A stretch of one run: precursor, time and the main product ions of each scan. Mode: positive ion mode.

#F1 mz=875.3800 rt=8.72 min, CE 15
84.0813 597
86.0974 590
120.0809 516
136.0765 412
621.7684 403
686.6075 626
720.5761 557
737.0829 502
737.2461 711
743.8995 448
764.2977 502
783.3428 501
792.8834 411
803.8579 445
813.5995 405
829.3191 385
839.6054 999
860.3651 416
860.6923 404
860.7485 878
861.7438 447
863.2472 399

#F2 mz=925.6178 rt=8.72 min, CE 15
120.0816 381
136.0762 521
685.3847 474
744.9601 654
798.7044 448
803.9651 500
806.3820 569
806.9750 505
819.1271 429
845.0466 453
850.1219 465
857.5516 410
864.0852 628
892.0892 455
899.9188 526
911.8733 999
912.4825 532
913.0009 404
913.3040 418
913.9880 981
915.5591 664
917.2687 475

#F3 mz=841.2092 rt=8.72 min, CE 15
84.0822 410
86.0967 652
120.0810 544
129.1028 857
584.1500 471
644.8910 431
676.9564 524
700.3129 460
708.0524 397
771.3809 813
787.3123 504
795.9789 449
796.9789 999
797.1361 515
808.3659 754
824.2773 678
829.9393 399
830.6201 458
836.1778 389
836.3785 452
838.0267 512
838.2156 875

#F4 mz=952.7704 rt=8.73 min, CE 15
237.8595 683
786.2819 385
842.6357 605
843.8090 659
849.7797 415
866.7234 494
874.4688 395
883.3371 602
886.9376 393
898.0955 418
907.4564 396
915.4008 408
918.2274 448
918.2758 412
922.1893 471
930.6233 670
931.7089 453
936.2797 999
945.4643 500
949.3052 480
950.2603 835
950.8936 514

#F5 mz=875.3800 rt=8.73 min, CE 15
86.0969 999
120.0819 563
712.0240 790
726.1714 590
728.1796 713
781.3315 769
788.6280 558
802.1318 747
816.9862 565
817.3258 654
829.9062 806
850.8113 556
853.0083 615
857.7347 749
860.5575 619
865.5659 582
865.6505 947
866.9389 666
867.6275 626
868.5822 908
872.1739 723
872.8445 686

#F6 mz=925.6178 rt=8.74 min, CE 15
120.0819 588
696.7646 523
760.2119 762
762.3304 453
773.0522 582
792.3179 489
853.0709 491
860.5961 583
864.4496 999
876.8132 552
883.1459 781
883.7427 897
889.1940 490
891.9411 538
893.6323 926
900.6851 576
903.8740 725
903.9198 471
904.3534 681
906.1880 584
911.1972 535
923.3716 628

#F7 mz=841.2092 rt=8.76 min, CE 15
70.0666 710
84.0823 716
86.0969 829
120.0808 566
129.1024 861
136.0771 804
632.8812 592
702.3638 619
734.0257 739
776.3128 791
788.2466 811
800.8063 770
802.1671 699
803.0649 789
813.7692 673
821.7220 649
824.4910 763
829.4526 577
831.0751 999
834.8615 588
839.3835 886
839.5551 703

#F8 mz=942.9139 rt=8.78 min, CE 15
74.0529 539
120.0824 477
129.1034 585
711.7274 381
803.1846 335
819.2452 588
826.0804 430
840.2266 526
843.8601 343
870.6396 468
871.0456 513
874.1928 999
879.1680 392
897.3118 416
900.9466 417
903.9326 388
904.6157 353
921.5643 621
933.2507 340
938.1381 380
940.5061 361
941.3005 420

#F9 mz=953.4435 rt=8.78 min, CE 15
86.0970 723
120.0797 600
129.1030 863
717.4299 652
782.1876 776
824.5019 561
852.0626 652
870.7375 999
891.3849 890
894.5806 558
897.5404 594
921.0850 596
928.6540 549
933.0718 615
939.3604 562
939.8708 521
941.8365 823
946.6599 579
948.8894 615
951.1025 670
951.7097 656
953.4542 966

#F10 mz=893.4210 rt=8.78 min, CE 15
84.0814 591
120.0811 545
129.1031 763
791.4813 686
796.9447 584
809.2101 823
828.5652 939
837.4914 574
853.6575 536
862.0264 477
869.9955 582
870.2985 918
872.0338 999
878.9003 572
879.2357 587
881.8800 487
883.2836 646
883.9497 538
884.4455 650
890.5333 667
891.2818 895
891.5966 854

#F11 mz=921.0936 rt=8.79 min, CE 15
86.0969 365
120.0812 434
129.1040 500
768.8723 473
813.6464 548
819.9680 419
833.9669 916
842.6250 900
846.9069 676
851.0829 394
878.2795 452
879.9763 493
883.4664 496
891.9829 999
899.9530 374
902.2573 376
906.2919 368
907.0464 715
909.9651 455
916.3621 526
918.7454 565
918.8912 519

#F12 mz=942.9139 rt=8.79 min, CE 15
129.1034 313
739.5023 416
745.9650 543
803.9634 324
836.9727 325
860.3075 470
862.0590 388
869.3561 315
879.9971 666
887.0977 340
893.9443 432
898.6746 311
900.4533 322
905.1370 351
910.3232 610
910.4199 347
928.8214 418
930.1820 383
930.9489 999
937.0643 467
937.5002 338
941.2972 379

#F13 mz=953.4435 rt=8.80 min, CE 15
86.0964 852
773.4091 533
811.7969 537
815.8558 565
816.2407 541
825.6738 790
826.7607 676
830.8219 709
865.8036 571
870.1412 823
896.5816 681
919.6060 999
929.6189 578
934.0532 584
934.6078 654
942.5632 613
946.8646 570
948.2441 729
949.2681 540
950.9477 527
951.7506 909
951.9355 559

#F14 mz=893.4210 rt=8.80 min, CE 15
120.0821 494
129.1037 955
136.0775 427
643.3600 508
772.1790 999
811.5727 507
821.7283 471
837.3711 553
838.6165 442
853.2603 449
860.7921 529
861.6649 504
872.3435 592
874.6933 437
874.8593 739
879.4361 469
883.2914 426
885.5363 504
888.3369 565
889.7319 434
890.5200 678
891.3448 631

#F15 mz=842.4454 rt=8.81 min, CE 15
86.0978 439
93.0153 650
127.0644 563
136.0764 459
249.7679 419
253.8883 432
408.7782 558
442.4755 569
747.7841 659
750.3752 410
764.7889 818
782.8475 394
812.2087 633
813.8577 578
816.9444 544
824.1422 381
826.5031 374
827.2621 999
827.9485 650
837.3115 486
837.8004 594
838.5609 714

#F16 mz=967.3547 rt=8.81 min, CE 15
646.8245 373
738.2458 412
747.7750 777
753.7330 380
781.5518 441
871.4534 420
881.9065 396
904.8134 587
906.5062 752
915.0394 799
915.5093 535
926.7082 495
928.9930 440
932.2797 999
932.7173 766
934.6309 469
953.6572 487
956.3004 525
958.3622 395
961.1725 463
961.2820 414
965.5424 786

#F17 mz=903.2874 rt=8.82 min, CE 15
84.0817 440
120.0813 395
129.1042 464
153.1954 506
753.8000 999
761.7145 757
781.4978 509
801.8423 563
806.6584 466
817.9424 633
856.8556 465
860.3459 396
867.9514 598
873.8924 424
892.8231 462
893.2502 779
895.8159 634
896.4702 395
898.6295 407
900.5714 409
900.9462 410
901.6063 525

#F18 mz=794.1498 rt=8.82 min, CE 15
70.0655 549
84.0455 420
84.0815 509
120.0812 999
129.1028 942
185.0948 420
220.1074 503
688.9184 404
712.1113 568
717.4325 776
728.9075 417
735.2704 391
743.4850 400
754.6732 393
759.5397 406
764.9054 483
770.7306 448
772.2188 384
779.8651 386
790.2028 478
791.4281 395
791.8719 691

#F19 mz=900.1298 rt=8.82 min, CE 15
129.1025 685
136.0767 810
755.9129 598
796.4722 556
810.2906 629
815.1917 653
835.9365 535
838.1810 566
843.8286 660
845.5309 684
859.3916 846
869.9154 886
872.4731 693
873.2816 542
874.2202 999
883.6812 648
884.9228 917
891.1708 803
892.9733 540
895.5524 667
895.5806 551
897.0669 582

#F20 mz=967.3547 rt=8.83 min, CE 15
708.4760 314
713.4985 705
762.6118 434
793.3333 316
817.6757 370
830.0667 549
854.9961 310
896.4826 782
902.6584 350
916.2817 420
928.1735 425
930.7887 999
933.0529 644
933.4867 418
951.5071 334
954.1220 510
956.5767 411
959.3671 331
962.0480 296
963.6562 356
965.4476 443
965.5726 441

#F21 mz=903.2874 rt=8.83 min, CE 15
70.0655 546
624.2540 686
734.4084 539
735.7330 485
774.6713 759
820.2377 775
822.0857 686
831.0369 528
848.7261 541
859.3395 558
864.2032 663
864.7556 839
869.8548 528
870.7635 999
872.5575 653
874.4399 483
879.6570 535
890.3693 611
892.2217 578
892.8715 493
895.3909 526
900.0750 632

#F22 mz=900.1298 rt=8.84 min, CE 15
86.0967 245
642.2573 226
753.5855 230
779.6891 257
813.4012 480
813.4373 300
829.5516 223
831.1115 238
846.9126 999
847.2665 322
848.6385 217
853.8923 249
873.9192 224
875.4233 266
882.0354 230
885.1942 245
886.7635 301
889.7734 268
890.1450 349
890.7567 246
895.1307 225
898.2791 245

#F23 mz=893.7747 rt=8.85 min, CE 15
70.0648 770
86.0972 731
120.0824 915
129.1032 989
633.3044 845
717.9351 722
754.0011 705
796.5499 762
835.5970 618
843.1690 608
847.2468 783
854.4269 999
856.1939 616
869.7346 787
871.8863 637
874.7793 878
882.0955 608
883.0447 735
883.3327 635
883.4041 621
888.3809 633
890.5047 677

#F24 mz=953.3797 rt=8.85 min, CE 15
748.3304 601
807.1641 727
823.6949 815
827.4584 942
870.8285 838
884.8013 554
888.2715 841
892.7285 686
899.5829 478
919.0345 497
919.4615 625
926.3723 569
936.7535 539
938.9225 514
939.8400 709
941.7731 533
942.7623 711
943.2625 472
944.4319 999
946.0680 846
949.9671 791
953.3712 758

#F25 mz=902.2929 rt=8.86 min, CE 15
136.0768 474
462.4573 575
565.0715 457
765.1442 460
769.6733 520
772.3184 494
799.0275 605
800.7869 554
807.0834 999
807.1397 639
808.7697 764
813.9462 617
827.9830 517
830.7363 508
853.2803 932
855.9594 708
857.3688 866
861.0640 498
881.1462 527
885.3574 457
889.9163 679
897.2025 545

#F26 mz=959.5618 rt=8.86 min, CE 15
120.0817 524
217.8790 632
777.8347 568
837.1499 999
840.7599 707
867.5026 896
883.5413 576
884.0797 640
885.1015 824
900.7336 570
904.0008 475
908.3051 528
926.6325 701
929.1531 636
929.9864 464
934.6197 812
940.7571 530
951.5090 741
951.8710 564
951.9097 936
952.4106 699
955.3072 446

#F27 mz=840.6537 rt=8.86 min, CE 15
84.0819 485
86.0972 634
120.0819 814
129.1024 864
520.0521 361
649.0103 458
699.7297 471
705.1555 380
717.4374 389
735.2026 506
769.4329 375
784.5376 559
785.2664 550
800.0143 434
800.9349 811
808.0275 380
812.0506 380
812.5948 394
818.1270 819
833.7073 368
837.1245 596
838.6752 999

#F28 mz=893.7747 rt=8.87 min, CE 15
86.0975 453
129.1031 900
667.6885 742
717.9319 547
753.0931 599
768.9849 862
824.5048 438
828.8467 447
856.5870 551
860.0445 646
864.2301 531
866.4704 686
870.3618 632
872.6289 999
875.3957 501
879.2006 609
879.5906 537
880.8983 867
884.5933 685
888.5649 507
890.9164 601
893.7803 814

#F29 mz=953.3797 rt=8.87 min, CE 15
120.0808 449
129.1034 540
758.7521 645
806.2456 490
824.4994 574
846.6371 953
865.6046 571
883.3273 593
888.3027 437
903.5746 595
932.8068 999
936.7683 642
939.6410 433
941.4266 441
942.0267 648
948.3962 512
949.2299 493
949.8753 723
949.9636 797
950.8154 701
951.1708 521
953.3670 926

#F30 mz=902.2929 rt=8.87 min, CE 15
84.0810 495
120.0818 454
733.4059 572
755.1480 570
761.8137 999
782.8475 383
800.7639 599
802.2476 523
807.8912 459
808.8306 524
811.7502 430
844.9361 429
846.2045 615
846.2999 473
861.0247 420
877.4730 392
880.9584 387
883.6903 906
886.3817 506
889.1594 559
892.2896 527
895.3715 392

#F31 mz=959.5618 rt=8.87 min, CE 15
622.0144 454
767.4769 958
772.6920 712
809.5770 656
839.1379 463
856.4476 454
860.6038 447
868.0433 449
872.3600 999
878.7401 789
902.9404 566
912.2379 590
914.0104 694
938.1908 500
949.4190 719
950.4521 502
951.9810 459
952.8287 515
953.3101 675
956.1376 643
957.4829 444
957.5815 506

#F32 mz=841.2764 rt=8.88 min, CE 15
52.0404 655
57.0779 522
69.9729 533
75.9733 419
77.0774 525
78.0321 509
86.0971 518
93.9740 740
119.9681 947
129.1029 704
476.8629 491
725.1160 443
765.1198 980
768.4603 436
779.5240 597
783.4080 445
797.4982 614
826.4413 999
828.3325 415
837.4257 519
837.7824 519
839.3270 472

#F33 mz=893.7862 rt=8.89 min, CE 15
84.0806 415
86.0965 632
136.0768 432
820.8891 908
828.4880 999
838.2318 506
852.4780 618
855.6403 410
858.9040 493
863.6611 568
868.5887 390
870.6218 410
875.1990 475
878.6678 480
882.4603 434
884.7948 466
888.0163 426
888.5499 597
888.7604 515
890.4476 440
892.0735 401
893.7837 389

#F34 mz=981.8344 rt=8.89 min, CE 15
86.0968 457
695.0474 519
744.1371 442
764.7966 662
806.0654 540
810.3492 508
835.0104 418
839.0989 647
839.7945 998
864.3509 999
873.6486 518
889.5856 515
915.9785 723
921.5862 486
926.4326 408
929.1044 417
936.4521 473
941.4283 732
966.6387 638
970.7910 525
978.1043 665
978.3931 502

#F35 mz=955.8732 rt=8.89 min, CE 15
759.2700 691
785.9230 714
827.9726 721
845.9539 999
867.2883 832
872.5320 609
873.4802 702
875.9777 949
886.7715 669
887.7885 680
888.0546 568
893.1488 579
904.1159 585
909.5612 844
914.4672 775
915.7136 601
921.5360 578
930.2552 631
932.4028 611
940.8942 698
952.0009 730
953.0855 606

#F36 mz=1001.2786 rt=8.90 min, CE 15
771.5524 462
859.9548 553
871.4792 643
874.0003 678
891.4018 617
902.0370 552
911.8351 356
935.8496 439
936.0590 999
939.2241 365
940.5961 351
957.4224 364
964.1763 389
965.8675 385
967.7292 781
969.8092 600
985.2881 442
986.6023 383
986.6509 909
987.2961 462
990.7366 348
999.7048 599

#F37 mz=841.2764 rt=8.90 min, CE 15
84.0445 474
84.0812 648
86.0966 764
120.0815 580
129.1024 543
136.0774 445
159.0941 427
580.0205 525
594.3464 469
686.9093 390
734.5684 999
754.8199 443
759.6255 420
805.0170 444
810.5866 512
810.9924 541
817.1312 891
822.1205 463
829.4536 439
832.2687 719
839.2607 493
841.2818 540

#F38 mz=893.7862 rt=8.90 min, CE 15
84.0814 622
86.0968 484
129.1040 531
792.0621 577
799.5979 875
814.9481 722
824.9984 815
825.3345 511
832.0179 518
838.7777 522
861.4427 530
862.4340 437
869.9311 462
879.1390 448
879.4626 480
880.6624 688
883.0240 629
883.5251 601
886.3145 999
887.9712 512
888.9595 631
893.7798 824

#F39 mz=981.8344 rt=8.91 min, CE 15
120.0808 336
799.5540 467
827.0736 371
889.7667 542
898.4710 326
901.9100 345
913.3727 366
915.3961 361
925.7545 471
927.2469 408
929.1909 360
942.1573 326
963.6695 999
974.3970 546
975.4075 365
975.8029 374
976.2516 904
978.7471 357
979.3699 454
979.4289 332
979.5212 345
980.2051 717

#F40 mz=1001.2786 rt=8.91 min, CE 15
579.5054 629
708.2380 458
741.0850 564
752.7734 413
784.0132 738
846.2323 510
875.3672 989
882.3737 469
887.5728 362
888.1640 735
891.4057 396
893.6391 432
934.0087 382
951.9637 999
962.3646 504
962.7515 456
982.1423 522
983.0164 564
990.1559 448
991.3171 390
995.8617 362
997.9798 421

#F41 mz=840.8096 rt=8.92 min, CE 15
56.0832 503
81.9446 468
85.9094 401
86.0965 430
140.8402 448
145.1259 465
147.0157 382
160.1882 601
177.1195 592
207.2325 373
285.7622 864
655.0876 392
724.8215 494
762.8086 999
770.7462 422
771.2253 970
791.5492 379
796.9169 383
806.4750 445
824.4481 659
824.4919 438
837.0866 771

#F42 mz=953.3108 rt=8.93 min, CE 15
187.1763 852
778.9142 640
812.5507 512
822.8423 314
847.6201 311
869.6216 490
906.5827 327
923.2546 358
927.5040 330
930.0155 305
939.8121 318
940.6431 307
942.1639 389
943.4622 374
944.3947 332
949.3287 372
949.4434 398
950.2200 999
950.3209 357
950.8940 378
951.1580 315
953.3080 451

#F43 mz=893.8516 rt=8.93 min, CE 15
86.0961 310
120.0815 373
129.1022 739
784.7242 371
810.6250 999
813.4854 528
828.1063 602
837.2666 513
838.8887 311
863.0983 688
863.6146 311
867.1902 372
870.2607 315
873.3587 321
879.7345 353
885.3372 395
889.9172 558
890.2123 394
890.5254 490
891.7860 608
892.0238 342
892.2584 413

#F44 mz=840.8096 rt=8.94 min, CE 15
84.0809 561
120.0812 486
129.1026 841
374.1076 453
710.0152 575
717.9366 501
726.3855 568
728.0404 452
778.4572 464
786.5299 884
792.2380 766
795.3055 713
797.1113 652
809.5563 564
816.3181 659
824.9885 454
832.4041 641
835.4382 675
836.6550 529
836.8538 496
838.4523 999
838.8669 705

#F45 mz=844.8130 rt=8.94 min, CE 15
86.0967 606
120.0810 688
129.1027 999
136.0762 443
347.9135 723
661.3683 391
677.6252 677
712.8596 409
714.8029 807
721.6561 381
742.2661 739
766.7183 418
795.9333 413
805.7725 725
818.9740 727
819.8937 785
822.9871 553
824.8097 500
829.0349 528
837.3834 507
842.7337 514
842.9271 500

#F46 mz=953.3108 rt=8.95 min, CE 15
86.0962 515
129.1021 759
726.6605 510
772.1459 998
787.7056 631
800.2863 546
826.1057 531
839.5133 472
866.1828 478
874.1995 620
880.4827 529
881.8044 561
909.6193 658
910.8495 774
933.0631 785
933.0840 554
938.7233 735
939.7450 784
946.9413 814
951.1425 492
951.1768 559
951.7661 999

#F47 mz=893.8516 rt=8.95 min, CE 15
84.0817 641
120.0819 530
129.1030 745
711.5342 469
714.2684 563
741.5482 775
794.5831 999
799.2602 663
814.3458 842
818.2452 526
850.1648 428
853.0275 589
869.8221 474
874.8874 574
881.6821 711
885.7888 495
890.8736 726
891.4647 460
891.7451 709
891.7929 508
891.8667 537
893.8414 921

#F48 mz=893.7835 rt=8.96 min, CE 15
86.0977 712
129.1027 990
717.4293 608
717.9304 681
738.4032 576
744.0162 551
767.8096 629
771.5924 551
790.5607 999
796.8151 687
807.3984 643
810.1661 596
840.4944 979
867.4575 560
872.5946 557
883.1583 887
887.5168 557
888.9098 639
891.6842 831
891.7149 559
891.8159 732
891.8984 569

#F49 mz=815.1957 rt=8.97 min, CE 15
86.0970 652
120.0816 409
129.1021 499
136.0758 548
159.0948 478
667.4292 321
676.5234 343
716.9021 370
728.3727 568
729.3321 349
759.0953 345
760.7018 501
762.8866 473
765.5144 334
771.2755 419
773.4279 737
787.9315 669
788.7659 507
801.0347 357
804.4280 426
805.0159 858
808.7082 999

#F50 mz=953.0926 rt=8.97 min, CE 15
129.1014 427
141.0671 370
746.8884 457
824.4969 517
838.7946 394
844.1229 999
847.2413 457
860.1407 451
871.8724 371
882.8159 447
883.2612 492
891.6677 523
894.5190 391
896.0356 392
925.1348 814
932.0294 474
937.4130 400
940.6658 647
946.5284 486
949.7859 378
950.3677 973
950.4290 533

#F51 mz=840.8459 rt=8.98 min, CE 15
70.0655 718
84.0828 715
120.0815 881
129.1025 600
136.0769 442
574.8718 470
699.3969 556
771.7410 439
772.7595 458
777.4305 720
785.5342 492
799.7922 999
804.1639 474
807.1240 585
814.0588 850
816.4929 434
816.5740 470
817.7359 777
827.9739 565
829.2792 618
837.6053 839
838.4116 743

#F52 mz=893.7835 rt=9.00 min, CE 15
84.0820 489
86.0973 669
120.0815 581
129.1018 765
651.9547 503
704.1993 833
802.5839 476
818.2925 576
844.5777 558
855.2314 541
856.1299 617
861.3920 557
868.2032 471
870.9251 759
875.2065 568
876.0423 921
877.1312 513
878.3983 471
883.2786 536
889.8508 959
890.5250 507
890.7598 999

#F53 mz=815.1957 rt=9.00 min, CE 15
84.0809 663
120.0812 917
129.1032 727
136.0775 720
653.4836 812
670.3870 552
684.4900 526
715.5181 514
743.8293 634
747.5059 558
748.2379 806
750.8567 745
756.9437 798
771.0471 651
772.8331 999
773.2308 815
777.4326 734
777.6033 520
778.4451 505
783.3004 672
806.2076 508
808.4003 552

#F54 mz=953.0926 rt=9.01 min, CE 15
677.2570 299
763.7583 336
781.1489 340
783.1226 327
824.9954 367
835.4244 539
861.4529 317
862.4886 324
900.3652 363
903.7639 462
915.8793 327
931.7558 325
931.8610 297
937.1572 489
939.4209 502
944.0630 459
947.8384 999
948.0850 296
948.9431 403
951.2379 301
951.3762 623
951.5003 304

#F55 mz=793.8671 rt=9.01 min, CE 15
70.0653 716
84.0815 698
86.0964 573
120.0822 647
136.0754 585
611.5814 613
627.6736 685
666.0526 593
670.3635 845
673.0884 610
682.2666 576
692.9075 999
699.3901 615
704.9888 562
707.8428 636
714.7676 948
717.9315 985
767.3547 619
768.9062 582
771.7901 684
772.3658 653
774.8021 670

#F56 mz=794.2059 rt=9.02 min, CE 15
58.0446 463
59.0157 477
60.0380 529
64.0872 465
70.9595 498
76.8783 483
84.0821 426
85.8628 976
94.0383 529
95.8728 482
111.9526 584
116.1104 506
120.0819 524
129.1024 484
143.0194 941
157.8306 571
166.1454 881
749.5955 957
762.7249 478
772.0730 880
785.1448 741
792.2094 999

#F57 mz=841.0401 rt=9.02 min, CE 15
84.0805 873
86.0970 522
120.0810 615
129.1031 999
136.0760 654
631.4072 511
693.7172 715
724.2086 644
749.9759 528
757.8011 511
761.8983 942
770.4241 692
776.7029 574
798.5005 686
800.3592 779
805.3743 629
814.4177 611
815.8876 793
824.5055 510
826.2010 690
829.5078 588
838.8328 545

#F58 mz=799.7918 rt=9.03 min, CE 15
70.0659 399
84.0457 779
120.0812 959
129.1026 686
610.6769 626
619.9366 436
663.3356 540
674.3508 651
676.5545 611
722.9960 999
723.1949 550
734.7543 633
739.2540 515
739.7341 669
741.0651 487
752.5187 472
761.2588 618
775.7054 457
782.8291 399
787.1740 575
787.8721 545
793.6225 820

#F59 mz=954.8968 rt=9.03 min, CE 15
778.0569 546
836.1888 546
839.0533 435
860.1784 489
870.2184 999
878.8044 664
908.1014 532
924.9769 390
928.9512 533
929.1451 678
931.7197 406
934.7139 465
942.1119 471
942.2263 387
943.7437 539
943.9309 451
945.3754 567
950.1570 414
952.6974 390
953.0785 444
953.3372 812
954.8853 761

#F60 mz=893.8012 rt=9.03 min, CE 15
84.0814 636
86.0968 573
129.1027 991
680.5967 606
757.0134 764
779.6208 591
795.9696 677
805.7614 842
820.0385 999
823.2086 601
855.0140 638
866.6089 599
867.3555 816
871.7199 775
878.0614 851
888.3742 779
888.5383 756
889.3439 697
889.6034 732
891.9258 640
892.0216 577
892.2151 764

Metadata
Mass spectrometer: Waters SYNAPT G2-S
